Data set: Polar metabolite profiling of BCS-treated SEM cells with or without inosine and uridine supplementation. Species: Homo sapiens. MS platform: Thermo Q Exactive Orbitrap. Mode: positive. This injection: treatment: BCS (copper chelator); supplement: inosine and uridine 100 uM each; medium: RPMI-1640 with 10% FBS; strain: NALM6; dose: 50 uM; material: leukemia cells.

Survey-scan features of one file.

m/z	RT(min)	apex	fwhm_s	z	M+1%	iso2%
388.998	8.80	1.5e5	22	-	-	-
209.154	8.80	1.4e5	22	-	-	-
405.000	8.80	1.3e5	9	-	-	-
390.060	8.80	1.3e5	14	-	-	-
367.016	8.82	6.4e5	15	-	-	-
250.998	8.82	4.6e5	21	-	-	-
353.020	8.82	4.5e5	11	-	-	-
787.602	8.82	4.3e5	88	-	-	-
356.086	8.82	3.5e5	11	-	-	-
184.087	8.82	2.9e5	18	-	-	-
119.085	8.82	2.7e5	39	-	-	-
813.682	8.82	2.3e5	22	-	-	-
620.435	8.82	2.1e5	93	-	-	-
364.072	8.82	2.1e5	20	-	-	-
415.080	8.82	2.0e5	13	-	-	-
164.143	8.82	1.8e5	118	-	-	-
148.073	8.82	1.5e5	6	-	-	-
422.337	8.82	1.5e5	18	-	-	-
393.081	8.82	1.3e5	15	-	-	-
280.162	8.82	1.3e5	17	-	-	-
329.061	8.84	4.8e5	20	-	-	-
420.084	8.84	3.2e5	14	-	-	-
321.045	8.84	3.0e5	13	-	-	-
409.076	8.84	2.9e5	26	-	-	-
488.358	8.84	2.7e5	17	-	-	-
811.602	8.84	2.2e5	54	-	-	-
329.004	8.84	2.1e5	180	-	-	-
306.058	8.84	2.0e5	13	-	-	-
123.100	8.84	1.8e5	24	-	-	-
173.081	8.84	1.7e5	11	-	-	-
98.060	8.84	1.6e5	13	-	-	-
305.074	8.84	1.5e5	18	-	-	-
162.055	8.84	1.5e5	22	-	-	-
113.023	8.84	1.5e5	20	-	-	-
180.066	8.84	1.4e5	16	-	-	-
191.045	8.84	1.3e5	9	-	-	-
188.091	8.84	1.3e5	6	-	-	-
195.076	8.84	1.1e5	9	-	-	-
784.583	8.84	1.0e5	9	-	-	-
459.071	8.86	7.5e5	32	-	-	-
280.102	8.86	4.6e5	36	-	-	-
336.139	8.86	4.4e5	14	-	-	-
746.603	8.86	2.3e5	14	-	-	-
130.123	8.86	2.2e5	46	-	-	-
261.071	8.86	2.2e5	14	-	-	-
214.180	8.86	2.2e5	167	-	-	-
75.044	8.86	2.0e5	10	-	-	-
172.072	8.86	1.9e5	20	-	-	-
356.042	8.86	1.8e5	17	-	-	-
164.055	8.86	1.4e5	15	-	-	-
431.072	8.86	1.2e5	10	-	-	-
344.227	8.86	1.2e5	16	-	-	-
401.139	8.86	1.0e5	7	-	-	-
437.092	8.88	1.0e6	23	1	23	-
352.320	8.88	3.1e5	173	-	-	-
178.159	8.88	2.3e5	81	-	-	-
585.148	8.88	2.1e5	17	-	-	-
150.027	8.88	1.8e5	220	-	-	-
352.023	8.88	1.6e5	10	-	-	-
216.086	8.88	1.5e5	18	-	-	-
309.128	8.88	1.5e5	9	-	-	-
265.103	8.88	1.3e5	8	-	-	-
202.071	8.88	1.2e5	20	-	-	-
219.057	8.88	1.2e5	9	-	-	-
182.081	8.88	1.0e5	10	-	-	-
454.118	8.90	6.4e5	16	1	25	-
394.078	8.90	3.4e5	23	-	-	-
336.325	8.90	2.8e5	28	-	-	-
263.002	8.90	1.9e5	17	-	-	-
72.044	8.90	1.4e5	8	-	-	-
463.088	8.92	5.7e5	21	-	-	-
281.061	8.92	2.8e5	44	-	-	-
508.110	8.92	2.7e5	13	-	-	-
375.001	8.92	2.2e5	18	-	-	-
444.331	8.92	1.9e5	89	-	-	-
154.050	8.92	1.7e5	61	-	-	-
172.060	8.92	1.7e5	16	-	-	-
460.075	8.92	1.5e5	22	-	-	-
746.568	8.92	1.5e5	31	-	-	-
367.004	8.92	1.5e5	15	-	-	-
526.431	8.92	1.3e5	22	-	-	-
142.050	8.92	9.8e4	12	-	-	-
584.145	8.94	9.2e5	15	-	-	-
261.060	8.94	4.4e5	22	-	-	-
397.164	8.94	2.0e5	46	-	-	-
378.069	8.94	1.7e5	21	-	-	-
680.478	8.94	1.7e5	112	-	-	-
475.048	8.94	1.0e5	12	-	-	-
313.143	8.95	4.1e5	279	-	-	-
462.092	8.95	1.7e5	8	-	-	-
733.555	8.95	1.5e5	17	-	-	-
442.118	8.95	1.5e5	31	-	-	-
281.139	8.95	1.4e5	105	-	-	-
163.075	8.95	1.3e5	160	-	-	-
790.621	8.95	1.2e5	13	-	-	-
158.081	8.95	1.0e5	10	-	-	-
200.056	8.95	9.8e4	11	-	-	-
205.082	8.97	7.1e5	26	-	-	-
302.086	8.97	6.1e5	15	-	-	-
325.042	8.97	5.5e5	14	-	-	-
298.039	8.97	2.2e5	8	-	-	-
410.373	8.97	1.7e5	65	-	-	-
130.057	8.97	1.4e5	18	-	-	-
262.092	8.97	1.1e5	6	-	-	-
663.453	8.99	2.2e5	92	-	-	-
151.096	8.99	1.7e5	84	-	-	-
234.077	8.99	1.3e5	9	-	-	-
81.045	8.99	1.2e5	13	-	-	-
152.070	8.99	8.4e4	9	-	-	-
238.092	9.01	2.4e5	24	-	-	-
150.128	9.01	2.3e5	196	-	-	-
277.150	9.01	2.1e5	21	-	-	-
491.032	9.01	1.7e5	13	-	-	-
247.128	9.01	1.5e5	9	-	-	-
371.315	9.01	1.3e5	16	-	-	-
230.175	9.01	1.2e5	9	-	-	-
461.358	9.03	8.8e5	274	1	28	-
212.043	9.03	6.8e5	12	-	-	-
457.303	9.03	3.7e5	253	-	-	-
965.099	9.03	3.1e5	14	-	-	-
190.071	9.03	2.5e5	54	-	-	-
460.203	9.03	2.4e5	123	-	-	-
273.119	9.03	2.4e5	16	-	-	-
243.050	9.03	1.8e5	58	-	-	-
331.065	9.03	1.6e5	20	-	-	-
134.081	9.03	1.5e5	9	-	-	-
570.457	9.03	1.3e5	17	-	-	-
433.094	9.03	1.1e5	13	-	-	-
763.600	9.03	1.0e5	5	-	-	-
138.055	9.05	7.8e5	16	-	-	-
630.069	9.05	4.2e5	13	-	-	-
450.018	9.05	3.1e5	16	-	-	-
405.009	9.05	2.5e5	15	-	-	-
168.065	9.05	2.1e5	32	-	-	-
812.612	9.05	1.8e5	52	-	-	-
207.061	9.05	1.6e5	53	-	-	-
193.159	9.05	1.6e5	13	-	-	-
350.088	9.05	1.6e5	14	-	-	-
436.108	9.05	1.3e5	25	-	-	-
320.108	9.07	8.9e5	20	1	18	-
260.052	9.07	3.8e5	12	-	-	-
229.199	9.07	3.0e5	238	-	-	-
251.185	9.07	1.9e5	117	-	-	-
202.180	9.07	1.6e5	22	-	-	-
200.164	9.07	1.6e5	102	-	-	-
412.389	9.07	1.5e5	25	-	-	-
732.552	9.09	2.9e5	61	-	-	-
301.053	9.09	2.8e5	48	-	-	-
721.505	9.09	2.6e5	174	-	-	-
412.089	9.09	1.7e5	15	-	-	-
290.268	9.09	1.7e5	8	-	-	-
422.035	9.09	1.6e5	12	-	-	-
445.382	9.09	1.6e5	14	-	-	-
112.050	9.09	1.3e5	5	-	-	-
125.090	9.09	1.2e5	16	-	-	-
158.154	9.11	6.7e5	232	-	-	-
615.153	9.11	4.1e5	15	-	-	-
324.058	9.11	3.3e5	12	-	-	-
335.058	9.11	2.6e5	25	-	-	-
131.162	9.11	2.6e5	105	-	-	-
403.304	9.11	2.5e5	86	-	-	-
270.102	9.11	2.3e5	173	-	-	-
735.571	9.11	1.9e5	60	-	-	-
211.169	9.11	1.7e5	193	-	-	-
179.064	9.11	1.3e5	15	-	-	-
208.169	9.11	1.2e5	8	-	-	-
784.582	9.11	1.1e5	9	-	-	-
203.062	9.11	8.9e4	9	-	-	-
625.114	9.13	2.8e5	15	-	-	-
428.139	9.13	1.8e5	25	-	-	-
233.113	9.13	1.5e5	7	-	-	-
428.384	9.13	1.1e5	10	-	-	-
114.091	9.15	2.5e5	105	-	-	-
308.097	9.15	2.3e5	38	-	-	-
167.068	9.15	2.2e5	22	-	-	-
166.127	9.15	1.8e5	15	-	-	-
277.055	9.15	1.4e5	17	-	-	-
602.156	9.15	1.4e5	22	-	-	-
718.573	9.15	1.1e5	20	-	-	-
178.123	9.17	4.2e5	119	-	-	-
543.051	9.17	2.6e5	9	-	-	-
114.066	9.17	1.6e5	29	-	-	-
410.129	9.17	1.6e5	17	-	-	-
300.201	9.17	1.5e5	92	-	-	-
256.094	9.17	1.5e5	22	-	-	-
347.097	9.17	1.4e5	13	-	-	-
384.295	9.17	1.0e5	6	-	-	-
255.064	9.19	7.9e5	12	-	-	-
276.118	9.19	4.9e5	20	-	-	-
776.082	9.19	2.9e5	15	-	-	-
173.201	9.19	2.7e5	250	-	-	-
722.507	9.19	1.8e5	62	-	-	-
198.149	9.19	1.7e5	180	-	-	-
424.089	9.19	1.6e5	17	-	-	-
956.133	9.19	1.6e5	15	-	-	-
218.066	9.19	1.5e5	44	-	-	-
380.118	9.19	1.4e5	31	-	-	-
283.078	9.19	1.4e5	162	-	-	-
237.196	9.19	1.2e5	13	-	-	-
152.034	9.19	1.2e5	6	-	-	-
415.081	9.19	9.0e4	8	-	-	-
788.614	9.20	8.1e5	107	-	-	-
757.089	9.20	5.8e5	12	1	22	-
287.087	9.20	2.9e5	15	-	-	-
276.090	9.20	2.9e5	20	-	-	-
212.164	9.20	2.5e5	230	-	-	-
77.454	9.20	2.0e5	9	-	-	-
256.175	9.20	1.5e5	30	-	-	-
219.057	9.20	1.4e5	143	-	-	-
422.337	9.20	1.2e5	47	-	-	-
433.330	9.20	1.1e5	13	-	-	-
521.068	9.22	7.0e5	16	-	-	-
257.076	9.22	6.2e5	56	-	-	-
131.118	9.22	4.6e5	31	-	-	-
166.064	9.22	3.3e5	14	-	-	-
853.114	9.22	2.0e5	12	-	-	-
126.055	9.22	2.0e5	62	-	-	-
72.044	9.22	1.9e5	25	-	-	-
365.105	9.22	1.9e5	23	-	-	-
312.114	9.22	1.9e5	43	-	-	-
504.089	9.22	1.7e5	10	-	-	-
394.352	9.22	1.6e5	70	-	-	-
70.065	9.22	1.6e5	59	-	-	-
392.118	9.22	1.4e5	15	-	-	-
323.060	9.22	1.4e5	67	-	-	-
319.076	9.24	8.9e5	22	-	-	-
233.066	9.24	7.8e5	16	-	-	-
514.118	9.24	4.3e5	14	-	-	-
301.066	9.24	3.8e5	15	-	-	-
496.107	9.24	3.7e5	15	-	-	-
292.113	9.24	3.0e5	21	-	-	-
407.107	9.24	2.8e5	16	-	-	-
97.027	9.24	2.0e5	33	-	-	-
298.078	9.24	1.8e5	14	-	-	-
190.107	9.24	1.8e5	119	-	-	-
127.050	9.24	1.4e5	57	-	-	-
774.597	9.24	1.3e5	43	-	-	-
167.034	9.24	1.1e5	28	-	-	-
532.120	9.26	5.3e5	13	-	-	-
325.076	9.26	4.8e5	29	-	-	-
138.043	9.26	3.6e5	14	-	-	-
387.010	9.26	3.6e5	18	-	-	-
173.056	9.26	2.6e5	24	-	-	-
235.056	9.26	1.9e5	25	-	-	-
490.139	9.26	1.9e5	27	-	-	-
306.082	9.26	1.6e5	31	-	-	-
691.132	9.26	1.4e5	8	-	-	-
170.096	9.26	1.0e5	7	-	-	-
97.028	9.28	8.0e5	16	-	-	-
128.034	9.28	6.0e5	38	-	-	-
235.092	9.28	5.0e5	22	-	-	-
187.071	9.28	4.5e5	15	-	-	-
77.455	9.28	4.2e5	9	-	-	-
166.079	9.28	3.4e5	21	-	-	-
215.055	9.28	3.2e5	18	-	-	-
427.031	9.28	2.6e5	14	-	-	-
380.167	9.28	2.3e5	105	-	-	-
323.108	9.28	1.8e5	28	-	-	-
166.086	9.28	1.6e5	28	-	-	-
719.082	9.30	8.0e5	13	1	28	-
193.054	9.30	5.5e5	23	1	22	-
228.071	9.30	5.4e5	17	-	-	-
348.069	9.30	4.0e5	25	-	-	-
215.016	9.30	2.9e5	18	-	-	-
164.055	9.30	2.6e5	28	-	-	-
307.076	9.30	2.6e5	17	-	-	-
178.071	9.30	2.5e5	39	-	-	-
148.066	9.30	2.3e5	15	-	-	-
349.076	9.30	2.1e5	15	-	-	-
182.081	9.30	1.7e5	8	-	-	-
507.078	9.30	1.6e5	21	-	-	-
708.487	9.30	1.5e5	57	-	-	-
172.060	9.30	1.2e5	9	-	-	-
347.167	9.30	1.2e5	12	-	-	-
366.072	9.32	2.7e5	15	-	-	-
451.119	9.32	2.6e5	21	-	-	-
132.029	9.32	2.5e5	21	-	-	-
227.183	9.32	2.5e5	247	-	-	-
185.092	9.32	1.9e5	106	-	-	-
188.092	9.32	1.5e5	168	-	-	-
247.092	9.32	1.4e5	12	-	-	-
412.089	9.32	1.3e5	13	-	-	-
100.039	9.32	1.1e5	18	-	-	-
433.094	9.32	1.1e5	14	-	-	-
133.069	9.32	1.1e5	13	-	-	-
232.081	9.34	5.7e5	33	-	-	-
245.076	9.34	2.0e5	27	-	-	-
249.045	9.34	1.7e5	13	-	-	-
198.185	9.34	1.7e5	168	-	-	-
128.071	9.34	1.7e5	75	-	-	-
270.059	9.34	1.6e5	14	-	-	-
375.091	9.34	1.5e5	75	-	-	-
193.159	9.34	1.2e5	209	-	-	-
164.008	9.34	1.2e5	20	-	-	-
349.134	9.34	1.1e5	8	-	-	-
128.143	9.34	1.0e5	10	-	-	-
262.103	9.36	6.5e5	14	-	-	-
156.029	9.36	5.7e5	42	-	-	-
324.092	9.36	4.8e5	39	-	-	-
266.087	9.36	3.6e5	46	-	-	-
381.042	9.36	2.5e5	20	-	-	-
703.573	9.36	2.3e5	59	-	-	-
130.055	9.36	2.2e5	15	-	-	-
215.066	9.36	2.1e5	22	-	-	-
216.050	9.36	2.1e5	24	-	-	-
354.336	9.36	2.0e5	47	-	-	-
212.055	9.36	1.7e5	33	-	-	-
125.076	9.36	1.6e5	24	-	-	-
512.055	9.36	1.4e5	10	-	-	-
155.107	9.36	1.2e5	13	-	-	-
379.027	9.36	1.2e5	17	-	-	-
225.080	9.36	9.6e4	9	-	-	-
291.082	9.38	7.3e5	16	-	-	-
184.066	9.38	6.2e5	27	-	-	-
337.087	9.38	5.2e5	17	-	-	-
146.045	9.38	3.7e5	43	-	-	-
157.013	9.38	2.7e5	21	-	-	-
249.000	9.38	2.1e5	12	-	-	-
405.113	9.38	1.9e5	18	-	-	-
113.023	9.38	1.8e5	24	-	-	-
211.045	9.38	1.5e5	13	-	-	-
209.154	9.38	1.4e5	128	-	-	-
184.088	9.38	1.4e5	15	-	-	-
386.092	9.38	1.3e5	16	-	-	-
451.050	9.38	1.3e5	9	-	-	-
71.939	9.38	1.1e5	110	-	-	-
428.083	9.40	4.5e5	18	-	-	-
204.050	9.40	3.8e5	14	-	-	-
206.066	9.40	3.3e5	53	-	-	-
472.129	9.40	3.0e5	52	-	-	-
264.071	9.40	2.8e5	43	-	-	-
160.060	9.40	2.2e5	83	-	-	-
390.063	9.40	1.9e5	49	-	-	-
203.066	9.40	1.7e5	40	-	-	-
265.103	9.40	1.4e5	52	-	-	-
414.060	9.40	1.2e5	19	-	-	-
188.128	9.40	1.0e5	16	-	-	-
251.087	9.42	2.2e5	10	-	-	-
234.060	9.42	2.2e5	53	-	-	-
194.066	9.42	1.4e5	35	-	-	-
427.087	9.42	1.4e5	10	-	-	-
208.169	9.42	1.4e5	125	-	-	-
158.045	9.42	1.4e5	61	-	-	-
144.029	9.42	1.3e5	63	-	-	-
202.071	9.42	1.2e5	29	-	-	-
171.096	9.42	1.2e5	76	-	-	-
420.319	9.42	1.0e5	25	-	-	-
112.039	9.43	9.7e5	111	-	-	-
363.053	9.43	6.5e5	31	-	-	-
246.985	9.43	2.7e5	13	-	-	-
607.101	9.43	2.2e5	15	-	-	-
210.076	9.43	1.4e5	15	-	-	-
134.117	9.43	1.3e5	63	-	-	-
134.064	9.43	1.2e5	17	-	-	-
188.055	9.43	9.6e4	8	-	-	-
733.556	9.43	8.9e4	16	-	-	-
349.088	9.43	8.0e4	6	-	-	-
402.087	9.45	9.3e5	10	-	-	-
226.056	9.45	9.1e5	14	-	-	-
296.097	9.45	6.8e5	68	-	-	-
384.076	9.45	5.4e5	12	-	-	-
260.076	9.45	5.3e5	58	-	-	-
221.077	9.45	4.8e5	16	-	-	-
288.071	9.45	4.0e5	15	-	-	-
407.042	9.45	3.7e5	12	-	-	-
446.094	9.45	3.3e5	15	-	-	-
155.045	9.45	1.9e5	126	-	-	-
175.043	9.45	1.9e5	47	-	-	-
140.034	9.45	1.5e5	51	-	-	-
470.114	9.45	1.1e5	13	-	-	-
216.086	9.45	1.1e5	8	-	-	-
548.504	9.45	9.0e4	21	-	-	-
310.310	9.45	8.0e4	36	-	-	-
358.097	9.47	8.0e5	28	1	16	-
236.076	9.47	3.4e5	15	-	-	-
245.065	9.47	2.8e5	34	-	-	-
426.124	9.47	1.4e5	57	-	-	-
256.175	9.47	1.1e5	91	-	-	-
205.086	9.49	3.3e5	306	-	-	-
141.041	9.49	2.3e5	19	-	-	-
263.076	9.51	4.6e5	43	-	-	-
314.107	9.51	2.6e5	52	-	-	-
332.061	9.51	2.2e5	32	-	-	-
244.045	9.51	2.2e5	23	-	-	-
250.056	9.51	2.1e5	22	-	-	-
327.007	9.51	2.0e5	193	-	-	-
260.053	9.51	1.6e5	10	-	-	-
379.086	9.51	1.5e5	32	-	-	-
129.102	9.51	1.2e5	41	-	-	-
166.086	9.51	1.2e5	122	-	-	-
212.032	9.51	1.1e5	12	-	-	-
150.112	9.51	1.0e5	10	-	-	-
189.051	9.51	9.1e4	14	-	-	-
106.086	9.51	8.3e4	20	-	-	-
186.062	9.53	3.0e5	20	-	-	-
268.102	9.53	2.4e5	81	-	-	-
171.040	9.53	7.9e4	13	-	-	-
718.572	9.53	7.5e4	8	-	-	-
243.026	9.55	6.8e5	16	-	-	-
261.060	9.55	4.2e5	25	-	-	-
